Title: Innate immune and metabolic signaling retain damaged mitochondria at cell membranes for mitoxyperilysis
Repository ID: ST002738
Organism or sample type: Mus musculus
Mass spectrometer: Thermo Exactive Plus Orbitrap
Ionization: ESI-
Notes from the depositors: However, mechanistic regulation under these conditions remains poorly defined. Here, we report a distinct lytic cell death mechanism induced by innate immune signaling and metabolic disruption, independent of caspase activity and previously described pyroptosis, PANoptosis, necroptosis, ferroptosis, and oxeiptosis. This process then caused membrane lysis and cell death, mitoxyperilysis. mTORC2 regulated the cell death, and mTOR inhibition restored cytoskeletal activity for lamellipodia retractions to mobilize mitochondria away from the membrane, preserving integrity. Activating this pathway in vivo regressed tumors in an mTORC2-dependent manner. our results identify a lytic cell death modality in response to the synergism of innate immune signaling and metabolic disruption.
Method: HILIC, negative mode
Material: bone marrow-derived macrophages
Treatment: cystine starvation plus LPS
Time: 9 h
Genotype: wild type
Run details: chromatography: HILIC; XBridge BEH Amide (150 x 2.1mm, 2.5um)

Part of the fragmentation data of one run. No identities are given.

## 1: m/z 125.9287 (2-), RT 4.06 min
peak | mz | Relative intensity
1 | 125.900 | 100
2 | 125.929 | 44
3 | 126.100 | 1

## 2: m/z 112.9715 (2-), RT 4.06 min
peak | mz | Relative intensity
1 | 112.972 | 100
2 | 68.995 | 15
3 | 81.953 | 10
4 | 97.948 | 1
5 | 130.832 | 1
6 | 125.140 | 1
7 | 93.585 | 1
8 | 52.796 | 1
9 | 82.032 | 1
10 | 106.844 | 1
11 | 60.178 | 1
12 | 68.460 | 1
13 | 128.297 | 1

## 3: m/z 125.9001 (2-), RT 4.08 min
peak | mz | Relative intensity
1 | 125.900 | 100
2 | 101.621 | 1
3 | 74.328 | 1
4 | 82.461 | 1

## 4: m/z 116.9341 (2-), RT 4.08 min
peak | mz | Relative intensity
1 | 99.926 | 100

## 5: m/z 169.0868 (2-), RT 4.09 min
peak | mz | Relative intensity
1 | 125.097 | 100
2 | 134.865 | 6
3 | 169.087 | 4

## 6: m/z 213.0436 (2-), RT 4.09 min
peak | mz | Relative intensity
1 | 213.044 | 100
2 | 96.960 | 44
3 | 150.921 | 20
4 | 114.936 | 5
5 | 232.289 | 1
6 | 114.178 | 1
7 | 195.670 | 1
8 | 174.871 | 1
9 | 53.448 | 1
10 | 149.043 | 1
11 | 79.986 | 1
12 | 123.872 | 1
13 | 71.613 | 1
14 | 59.718 | 1
15 | 67.559 | 1
16 | 55.329 | 1

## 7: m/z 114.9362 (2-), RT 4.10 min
peak | mz | Relative intensity
1 | 114.936 | 100
2 | 97.931 | 7
3 | 71.013 | 6

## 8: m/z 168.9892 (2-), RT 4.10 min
peak | mz | Relative intensity
1 | 125.097 | 100
2 | 168.989 | 18

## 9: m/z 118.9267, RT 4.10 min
peak | mz | Relative intensity
1 | 118.927 | 100
2 | 101.924 | 13
3 | 101.930 | 2
4 | 99.048 | 1
5 | 89.973 | 1
6 | 89.017 | 1
7 | 99.112 | 1
8 | 101.069 | 1
9 | 75.075 | 1
10 | 76.003 | 1
11 | 117.078 | 1
12 | 108.858 | 1

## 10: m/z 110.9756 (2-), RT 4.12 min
peak | mz | Relative intensity
1 | 110.976 | 100
2 | 79.957 | 9
3 | 95.952 | 2
4 | 80.965 | 2

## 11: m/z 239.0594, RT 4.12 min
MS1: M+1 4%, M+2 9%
peak | mz | Relative intensity
1 | 223.028 | 100
2 | 195.139 | 44
3 | 154.064 | 16
4 | 91.022 | 11
5 | 167.144 | 4
6 | 101.061 | 3

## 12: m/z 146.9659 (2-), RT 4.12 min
peak | mz | Relative intensity
1 | 61.988 | 100
2 | 146.966 | 3

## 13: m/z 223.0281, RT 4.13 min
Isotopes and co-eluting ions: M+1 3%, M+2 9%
peak | mz | Relative intensity
1 | 223.028 | 100
2 | 74.990 | 1
3 | 149.009 | 1
4 | 93.001 | 1

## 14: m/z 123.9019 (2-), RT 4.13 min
peak | mz | Relative intensity
1 | 123.902 | 100
2 | 123.934 | 2

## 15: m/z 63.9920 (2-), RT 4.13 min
peak | mz | Relative intensity
1 | 63.992 | 100
2 | 63.962 | 1

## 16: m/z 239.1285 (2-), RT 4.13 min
peak | mz | Relative intensity
1 | 223.028 | 100
2 | 195.139 | 92
3 | 154.064 | 33
4 | 167.144 | 10
5 | 91.022 | 9
6 | 101.061 | 5
7 | 52.097 | 4
8 | 182.058 | 3
9 | 109.066 | 3
10 | 111.082 | 3
11 | 179.108 | 2

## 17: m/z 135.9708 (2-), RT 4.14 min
peak | mz | Relative intensity
1 | 135.971 | 100
2 | 109.942 | 14
3 | 80.965 | 6
4 | 91.634 | 2
5 | 96.931 | 1
6 | 70.709 | 1
7 | 55.479 | 1
8 | 63.678 | 1
9 | 59.080 | 1
10 | 51.762 | 1

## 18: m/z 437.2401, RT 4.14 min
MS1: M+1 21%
peak | mz | Relative intensity
1 | 61.988 | 100

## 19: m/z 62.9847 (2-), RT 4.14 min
peak | mz | Relative intensity
1 | 62.985 | 100
2 | 62.992 | 33

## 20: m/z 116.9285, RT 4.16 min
peak | mz | Relative intensity
1 | 116.929 | 100
2 | 99.926 | 10

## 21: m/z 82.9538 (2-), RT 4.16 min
peak | mz | Relative intensity
1 | 82.954 | 100
2 | 66.959 | 4

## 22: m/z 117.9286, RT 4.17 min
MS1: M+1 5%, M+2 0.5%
peak | mz | Relative intensity
1 | 117.929 | 100
2 | 100.926 | 11

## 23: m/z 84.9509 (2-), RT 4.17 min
peak | mz | Relative intensity
1 | 84.951 | 100
2 | 68.956 | 4

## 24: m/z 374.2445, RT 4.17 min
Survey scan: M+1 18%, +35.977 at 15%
peak | mz | Relative intensity
1 | 374.245 | 100
2 | 289.179 | 1
3 | 231.173 | 1
4 | 322.802 | 1
5 | 265.053 | 1
6 | 243.054 | 1
7 | 69.947 | 1
8 | 61.988 | 1

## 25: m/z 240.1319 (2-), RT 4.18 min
peak | mz | Relative intensity
1 | 196.142 | 100
2 | 224.028 | 46
3 | 155.067 | 30
4 | 168.147 | 12
5 | 154.064 | 12
6 | 195.139 | 9
7 | 223.029 | 5
8 | 101.061 | 4
9 | 91.022 | 3
10 | 102.064 | 3

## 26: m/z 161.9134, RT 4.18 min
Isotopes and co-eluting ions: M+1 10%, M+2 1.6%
peak | mz | Relative intensity
1 | 115.921 | 100
2 | 161.914 | 33
3 | 61.988 | 8

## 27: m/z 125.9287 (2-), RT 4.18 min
peak | mz | Relative intensity
1 | 125.929 | 100
2 | 136.997 | 1

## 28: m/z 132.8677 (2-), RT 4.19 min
peak | mz | Relative intensity
1 | 132.868 | 100
2 | 141.485 | 1
3 | 110.431 | 1
4 | 77.495 | 1
5 | 83.064 | 1
6 | 101.998 | 1
7 | 59.116 | 1
8 | 52.850 | 1
9 | 52.413 | 1

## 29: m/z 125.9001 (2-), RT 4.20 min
peak | mz | Relative intensity
1 | 125.900 | 100
2 | 141.096 | 1
3 | 67.781 | 1
4 | 128.562 | 1
5 | 121.230 | 1
6 | 108.529 | 1
7 | 66.822 | 1
8 | 98.526 | 1
9 | 61.042 | 1
10 | 90.413 | 1
11 | 119.162 | 1

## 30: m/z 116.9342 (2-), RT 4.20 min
peak | mz | Relative intensity
1 | 99.926 | 100
